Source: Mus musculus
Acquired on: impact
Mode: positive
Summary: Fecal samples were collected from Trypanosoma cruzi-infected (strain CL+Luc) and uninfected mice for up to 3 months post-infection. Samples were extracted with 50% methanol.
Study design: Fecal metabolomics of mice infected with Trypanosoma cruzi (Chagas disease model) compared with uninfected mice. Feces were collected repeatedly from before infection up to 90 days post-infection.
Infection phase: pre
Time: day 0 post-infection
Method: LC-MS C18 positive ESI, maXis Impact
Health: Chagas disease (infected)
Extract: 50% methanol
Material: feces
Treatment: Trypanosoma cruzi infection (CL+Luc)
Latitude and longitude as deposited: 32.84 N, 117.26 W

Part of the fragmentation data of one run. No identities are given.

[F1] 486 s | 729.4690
59.056 1
99.085 2
103.045 2
115.078 1
117.096 8
133.091 1
147.069 1
157.109 3
158.080 2
175.137 5
186.128 2
233.178 3
255.160 2
291.224 2
313.198 2
331.212 1
333.156 2
389.246 2
391.196 3
447.293 2
449.241 2
507.278 2
565.324 2
623.363 3
624.363 2
681.402 3
700.972 1
729.473 100

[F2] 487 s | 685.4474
99.085 2
117.095 5
131.077 1
147.070 2
157.107 1
157.128 2
175.136 4
186.128 1
215.151 1
233.177 1
255.161 1
313.203 2
361.185 1
371.245 1
389.252 2
419.226 2
420.230 1
447.298 2
477.271 1
505.333 1
535.318 2
593.355 2
594.351 1
651.393 2
652.402 1
656.441 1
656.941 1
685.445 100

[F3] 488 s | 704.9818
87.049 14
99.085 22
103.044 50
108.090 25
115.081 30
117.096 100
131.073 18
157.108 43
157.126 37
175.137 85
176.139 18
186.130 58
215.146 20
233.176 29
313.200 38
389.251 50
405.209 19
447.296 30
463.255 25
521.294 15
579.334 38
580.331 19
637.382 23
678.452 21
678.960 20
679.459 23
695.424 33
701.477 40

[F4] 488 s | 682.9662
99.087 26
103.044 32
108.092 14
115.080 24
117.096 100
157.126 34
175.138 62
176.141 13
186.127 22
205.110 27
233.178 37
234.183 18
303.143 19
313.204 28
331.217 13
361.186 20
371.241 22
389.254 19
419.228 27
447.293 20
477.265 32
505.343 13
535.309 25
593.352 44
649.432 16
651.394 32
652.407 14
679.465 20

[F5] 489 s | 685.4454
87.050 1
99.086 1
103.042 1
117.096 4
118.097 1
147.071 1
157.107 1
175.137 3
186.128 1
205.114 1
215.151 1
233.176 1
234.182 1
313.201 1
331.209 1
361.182 1
371.246 1
389.251 2
419.229 3
429.284 1
447.291 2
477.271 2
535.310 2
563.388 1
593.353 2
651.392 2
656.436 2
685.444 100

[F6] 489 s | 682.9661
99.085 29
103.045 48
108.091 45
117.095 88
147.069 30
157.107 33
157.125 25
175.136 100
177.125 16
186.130 21
205.110 39
215.148 16
233.178 52
303.145 19
331.213 25
361.187 40
389.252 41
419.224 35
447.293 32
477.266 36
505.339 20
535.312 31
593.349 30
651.399 37
656.439 31
656.944 23
679.455 28
681.445 17

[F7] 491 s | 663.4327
87.050 2
99.084 1
101.102 1
103.044 2
115.079 1
117.095 2
157.108 1
175.136 5
186.130 2
233.177 1
255.160 1
313.206 1
331.213 1
375.204 3
377.212 1
389.254 1
433.237 2
447.289 1
491.283 1
549.320 2
550.328 1
564.374 1
607.369 2
634.429 2
634.938 1
660.399 1
661.451 3
663.432 100

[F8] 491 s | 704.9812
87.049 15
103.044 13
115.083 24
117.095 46
131.074 21
157.107 28
157.126 25
175.136 37
186.128 14
233.182 27
347.168 17
389.253 33
423.328 24
463.251 14
579.338 21
637.375 18
638.381 13
678.449 15
695.419 14
700.962 18
701.466 100
701.970 43
702.459 20
703.420 17

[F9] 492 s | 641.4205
117.096 6
131.076 3
137.109 3
157.126 3
175.143 5
331.170 2
389.257 3
390.223 2
447.291 3
505.300 2
505.342 2
581.380 4
581.720 4
582.382 2
612.414 5
612.917 3
621.382 2
641.419 100

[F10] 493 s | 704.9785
87.049 17
99.085 25
115.078 13
117.095 26
131.074 34
157.107 18
175.135 24
233.176 14
242.285 13
313.201 13
423.329 15
447.306 12
563.365 13
579.351 15
700.970 16
701.471 100
701.973 47
702.475 27
703.437 19

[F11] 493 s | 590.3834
117.094 6
175.136 8
389.253 12
461.277 4
554.375 46
554.874 26
555.387 9
555.867 5
577.345 5
583.322 5
586.710 6
587.042 8
587.380 9
587.550 5
590.383 100

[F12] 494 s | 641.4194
115.079 2
117.061 3
117.095 5
131.074 2
133.091 1
175.133 2
215.132 1
233.176 3
331.212 2
371.203 1
371.239 1
389.218 3
447.254 2
535.351 1
563.351 2
581.725 1
586.397 1
612.412 4
612.904 1
621.387 3
638.397 1
641.417 100
